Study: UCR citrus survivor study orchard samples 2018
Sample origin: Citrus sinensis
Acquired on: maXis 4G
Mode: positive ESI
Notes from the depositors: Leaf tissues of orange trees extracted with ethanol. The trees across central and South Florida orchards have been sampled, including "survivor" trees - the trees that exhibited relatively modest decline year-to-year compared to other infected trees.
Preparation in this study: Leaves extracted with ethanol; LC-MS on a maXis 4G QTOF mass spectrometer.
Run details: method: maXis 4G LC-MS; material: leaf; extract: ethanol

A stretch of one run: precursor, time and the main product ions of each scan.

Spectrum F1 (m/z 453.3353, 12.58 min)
peak_mz: 154.0846 187.0374 188.0407 193.0837 195.1016 229.0878 230.0787 243.0639 259.1013 267.1201 341.1652 391.1641 391.2897 393.2648 427.2784 435.1447 451.2546 453.3358
abundance: 28 655 109 28 48 96 26 71 57 39 34 36 26 26 25 33 54 999

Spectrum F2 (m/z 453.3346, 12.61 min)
peak_mz: 81.0325 123.0448 137.0957 187.0369 188.0422 203.1030 205.0478 209.0886 223.0953 229.0895 298.1253 352.1781 414.8456 451.1883 451.2382 451.2690 451.3150 453.3355
abundance: 15 25 17 747 110 17 37 22 18 39 16 15 16 22 47 43 15 999

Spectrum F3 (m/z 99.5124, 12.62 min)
peak_mz: 79.0005 88.0013 93.0014 94.9429 97.0090 97.9538
abundance: 105 379 109 86 999 124

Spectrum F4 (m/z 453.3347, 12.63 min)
peak_mz: 121.1042 123.0424 137.0604 153.0578 187.0369 188.0391 189.0476 195.0948 205.0516 207.1085 229.0885 237.1056 264.1377 267.1172 313.1144 451.2309 451.3029 453.3360
abundance: 10 25 20 9 671 50 15 12 19 11 17 11 10 10 9 30 20 999

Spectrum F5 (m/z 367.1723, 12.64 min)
peak_mz: 123.0427 137.0616 149.0539 157.0931 163.0727 168.0635 181.0801 191.1057 192.1179 193.0857 207.1088 209.0737 237.1098 266.1145 293.1356 365.1639 365.1947 367.1766
abundance: 522 563 245 209 245 186 232 186 213 223 186 263 554 263 213 395 936 999

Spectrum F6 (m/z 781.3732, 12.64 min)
peak_mz: 123.0440 197.0616 198.9998 312.6873 335.1548 367.2067 387.1515 423.1856 453.3388 597.4893 712.2976 713.3022 777.4656 778.4760 778.5265 778.5894 779.4659 781.3782
abundance: 180 186 240 164 233 246 189 167 195 287 523 583 321 293 340 189 318 999

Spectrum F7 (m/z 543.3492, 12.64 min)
peak_mz: 125.0963 170.9938 215.0189 282.0795 283.0939 283.1230 311.2965 325.1422 325.1953 339.1566 353.2210 381.2050 382.2099 383.2238 525.0161 540.2804 541.2711 543.3415
abundance: 62 92 63 145 166 82 85 110 103 141 64 999 306 84 68 73 95 708

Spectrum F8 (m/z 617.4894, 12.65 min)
peak_mz: 109.1001 123.0444 153.0612 206.1305 229.0838 261.1448 274.9313 293.1114 335.2556 342.3123 558.0214 558.4923 561.3143 599.0063 614.3381 615.3291 615.5834 617.4913
abundance: 47 58 33 36 35 38 62 38 60 89 46 41 35 34 36 60 215 999

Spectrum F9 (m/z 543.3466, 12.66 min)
peak_mz: 81.0720 123.0439 139.0386 245.0744 259.0973 269.1682 283.0883 283.1046 293.1764 381.2108 486.2070 532.9908 540.2585 540.5392 541.2619 541.3023 541.5384 543.3452
abundance: 112 155 123 114 302 117 126 140 144 999 112 135 117 334 375 254 155 706

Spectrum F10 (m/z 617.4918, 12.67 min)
peak_mz: 181.0851 225.9377 255.1222 261.2249 323.1513 335.2603 341.3079 342.3096 543.3533 578.1378 601.5249 613.5202 614.4907 615.3333 615.4645 615.5117 615.5846 617.4877
abundance: 60 62 56 143 64 155 184 67 54 61 116 57 68 151 57 105 213 999

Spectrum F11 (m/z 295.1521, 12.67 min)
peak_mz: 87.0422 109.1084 123.1189 125.0199 134.0648 140.0319 185.0596 195.0794 209.0773 213.0283 213.0599 221.1187 235.1315 237.1087 253.0834 274.0927 293.1720 295.1562
abundance: 77 104 87 73 73 77 136 79 77 81 201 73 258 248 85 69 132 999

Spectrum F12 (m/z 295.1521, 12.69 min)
peak_mz: 123.0380 179.1017 214.0616 223.0965 226.9603 233.9800 235.0939 235.1270 237.1110 238.2556 252.0847 254.0811 265.1030 273.0846 293.1477 293.1787 293.2101 295.1478
abundance: 279 185 120 123 140 110 162 126 256 117 120 120 182 110 136 217 123 999
